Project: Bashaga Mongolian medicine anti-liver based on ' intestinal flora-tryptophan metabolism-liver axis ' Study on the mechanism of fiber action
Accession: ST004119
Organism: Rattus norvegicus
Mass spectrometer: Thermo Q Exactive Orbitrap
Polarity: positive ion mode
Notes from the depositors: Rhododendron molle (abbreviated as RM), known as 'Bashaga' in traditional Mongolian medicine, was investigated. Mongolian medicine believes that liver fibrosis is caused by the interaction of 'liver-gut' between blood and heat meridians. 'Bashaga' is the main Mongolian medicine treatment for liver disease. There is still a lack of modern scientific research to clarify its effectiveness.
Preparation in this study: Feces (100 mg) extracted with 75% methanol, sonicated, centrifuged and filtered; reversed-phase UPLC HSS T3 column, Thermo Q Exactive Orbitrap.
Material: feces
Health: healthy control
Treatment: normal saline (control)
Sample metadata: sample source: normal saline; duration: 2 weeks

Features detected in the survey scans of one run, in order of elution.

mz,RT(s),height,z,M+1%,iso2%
490.3095,606,5.8e5,-,-,-
743.4473,606,4.9e5,2,107,-
721.4338,606,4.3e5,2,76,-
309.2790,606,4.2e5,-,-,-
325.9376,606,3.0e5,-,-,-
555.2934,606,2.8e5,-,-,-
336.2898,608,1.8e6,-,-,-
738.4918,608,1.6e6,2,80,-
740.9699,608,1.2e6,1,42,-
284.9111,608,1.1e6,-,-,-
369.3519,608,1.0e6,-,-,-
429.3366,608,8.3e5,-,-,-
785.9990,608,7.1e5,-,-,-
485.3244,608,6.6e5,-,-,-
130.1542,608,5.5e5,-,-,-
697.9459,608,3.6e5,-,-,-
427.3035,608,3.0e5,-,-,-
282.9107,608,3.0e5,-,-,-
248.1497,608,1.9e5,-,-,-
718.9565,610,1.1e6,2,71,-
694.4655,610,1.1e6,2,61,-
596.4006,610,9.5e5,2,52,-
679.5383,610,8.0e5,-,-,-
100.0137,610,3.6e5,-,-,-
673.4557,610,3.1e5,-,-,-
109.5221,612,1.3e6,-,-,-
133.0332,612,7.2e5,-,-,-
650.4400,612,3.2e5,-,-,-
528.3182,612,2.2e5,-,-,-
552.3747,615,1.4e6,2,64,-
716.4788,615,1.3e6,2,80,-
114.0170,615,1.0e6,-,-,-
554.8523,615,9.7e5,-,-,-
574.3876,615,7.8e5,-,-,-
696.9436,615,7.4e5,2,76,-
469.3294,615,7.2e5,-,-,-
576.8656,615,6.8e5,2,60,-
378.3344,615,6.3e5,-,-,-
415.3210,615,4.0e5,-,-,-
120.5276,615,3.4e5,-,-,-
132.0324,615,3.0e5,-,-,-
143.9811,617,2.1e6,-,-,-
132.0354,617,1.4e6,-,-,-
121.0237,617,9.6e5,-,-,-
532.8394,617,9.3e5,-,-,-
463.2822,617,8.6e5,-,-,-
115.9645,617,8.4e5,-,-,-
672.4536,617,8.1e5,2,58,-
133.5303,617,8.0e5,-,-,-
142.9869,617,7.1e5,-,-,-
191.1068,617,6.9e5,-,-,-
142.9838,617,6.7e5,-,-,-
165.9911,617,6.7e5,-,-,-
674.9304,617,5.2e5,2,65,-
680.5417,617,4.0e5,-,-,-
117.9600,617,3.8e5,-,-,-
211.0107,617,3.4e5,-,-,-
109.5158,617,3.0e5,-,-,-
100.0122,617,2.8e5,-,-,-
628.4272,617,2.7e5,-,-,-
166.9910,617,2.6e5,-,-,-
519.3301,617,2.6e5,-,-,-
157.9887,617,2.6e5,-,-,-
470.2765,617,2.5e5,-,-,-
443.8080,617,2.5e5,-,-,-
217.1954,619,2.3e6,-,-,-
112.5201,619,2.1e6,-,-,-
475.2858,619,2.1e6,2,54,-
723.3883,619,1.6e6,-,-,-
306.2796,619,1.2e6,-,-,-
530.3619,619,9.9e5,-,-,-
175.1484,619,8.5e5,-,-,-
508.3490,619,7.3e5,-,-,-
510.8268,619,6.2e5,-,-,-
201.1640,619,6.2e5,-,-,-
399.3260,619,6.1e5,-,-,-
153.9936,619,5.8e5,-,-,-
203.1798,619,5.4e5,-,-,-
374.7269,619,5.2e5,-,-,-
395.3677,619,5.0e5,-,-,-
198.0175,619,4.8e5,-,-,-
167.9864,619,4.5e5,-,-,-
625.5026,619,4.4e5,-,-,-
111.0169,619,4.2e5,-,-,-
663.4802,619,4.0e5,-,-,-
652.9177,619,3.9e5,-,-,-
111.0247,619,3.8e5,-,-,-
389.2488,619,3.4e5,-,-,-
529.3415,619,3.2e5,-,-,-
457.3302,619,3.1e5,-,-,-
147.1170,619,2.6e5,-,-,-
100.5106,621,2.0e6,-,-,-
305.2477,621,9.9e5,-,-,-
108.5181,621,5.4e5,-,-,-
663.4232,621,4.2e5,-,-,-
101.5093,621,3.2e5,-,-,-
531.2745,623,2.0e6,-,-,-
476.2897,623,1.5e6,-,-,-
512.8410,623,1.1e6,-,-,-
391.3208,623,8.6e5,-,-,-
661.4653,623,8.2e5,1,55,-
910.6096,623,8.1e5,1,42,-
357.2790,623,7.3e5,-,-,-
553.3902,623,5.2e5,-,-,-
659.4494,623,4.5e5,-,-,-
161.1327,623,4.5e5,-,-,-
915.5654,623,4.2e5,-,-,-
501.3579,623,3.8e5,-,-,-
554.3911,623,3.7e5,-,-,-
195.9938,623,3.1e5,-,-,-
139.9937,623,2.6e5,-,-,-
519.8318,623,2.5e5,-,-,-
833.4798,623,2.5e5,-,-,-
119.0859,623,2.4e5,-,-,-
341.2302,623,2.4e5,-,-,-
110.5223,625,2.0e6,-,-,-
111.5195,625,1.5e6,-,-,-
109.0229,625,1.5e6,-,-,-
481.2934,625,1.3e6,-,-,-
140.9958,625,1.2e6,-,-,-
439.3190,625,9.5e5,-,-,-
866.5835,625,8.1e5,-,-,-
398.2417,625,7.8e5,-,-,-
822.5567,625,7.2e5,-,-,-
457.3505,625,6.5e5,-,-,-
145.9808,625,5.7e5,-,-,-
188.9789,625,4.3e5,-,-,-
647.4859,625,3.8e5,-,-,-
336.2381,625,2.7e5,-,-,-
209.0132,627,1.9e6,-,-,-
200.2452,627,1.4e6,-,-,-
189.1640,627,1.3e6,-,-,-
431.3525,627,7.6e5,-,-,-
152.9951,627,6.7e5,-,-,-
140.9857,627,6.4e5,-,-,-
182.0181,627,6.0e5,-,-,-
155.9938,627,5.1e5,-,-,-
178.9910,627,4.6e5,-,-,-
111.0167,627,4.3e5,-,-,-
345.7060,627,3.3e5,-,-,-
243.0025,627,3.3e5,-,-,-
523.3727,627,3.1e5,-,-,-
155.9908,627,2.5e5,-,-,-
556.5304,630,1.6e6,1,49,-
223.9886,630,1.6e6,-,-,-
513.3381,630,1.3e6,1,29,-
333.2402,630,1.3e6,1,22,-
495.3449,630,1.3e6,-,-,-
565.4103,630,1.2e6,-,-,-
455.3512,630,1.2e6,-,-,-
196.0172,630,8.9e5,-,-,-
471.3450,630,6.3e5,-,-,-
473.3627,630,5.5e5,-,-,-
409.3466,630,5.4e5,-,-,-
100.9572,630,4.8e5,-,-,-
387.3622,630,4.3e5,-,-,-
143.9591,630,4.0e5,-,-,-
778.5313,630,4.0e5,-,-,-
641.4398,630,3.6e5,-,-,-
354.9321,630,3.4e5,-,-,-
673.4625,630,2.9e5,-,-,-
739.4591,630,2.3e5,-,-,-
657.4343,630,2.2e5,-,-,-
543.3981,632,1.7e6,-,-,-
263.2372,632,1.5e6,-,-,-
455.3159,632,1.1e6,-,-,-
281.2477,632,1.0e6,-,-,-
578.5119,632,9.1e5,-,-,-
141.9588,632,6.8e5,-,-,-
188.0007,632,6.3e5,-,-,-
376.1936,632,6.3e5,-,-,-
228.0077,632,6.2e5,-,-,-
631.4544,632,6.0e5,-,-,-
142.9914,632,5.9e5,-,-,-
665.4962,632,4.9e5,-,-,-
360.2278,632,4.7e5,-,-,-
228.2325,632,4.3e5,-,-,-
629.4377,632,4.2e5,-,-,-
181.9885,632,3.8e5,-,-,-
573.4515,632,3.8e5,-,-,-
465.1655,632,3.8e5,-,-,-
224.0118,632,3.6e5,-,-,-
573.4129,632,3.5e5,-,-,-
571.3984,632,3.5e5,-,-,-
611.4283,632,3.5e5,-,-,-
453.2619,632,3.1e5,-,-,-
630.4412,632,3.0e5,-,-,-
185.9837,632,2.7e5,-,-,-
304.3002,632,2.7e5,-,-,-
519.3662,632,2.6e5,-,-,-
617.4392,632,2.6e5,-,-,-
531.4065,632,2.5e5,-,-,-
266.2562,634,1.8e6,-,-,-
138.9956,634,1.2e6,-,-,-
227.6269,634,8.9e5,-,-,-
515.3541,634,7.9e5,-,-,-
633.4711,634,7.7e5,-,-,-
613.4443,634,7.6e5,-,-,-
545.3826,634,7.3e5,1,53,-
283.2636,634,6.5e5,-,-,-
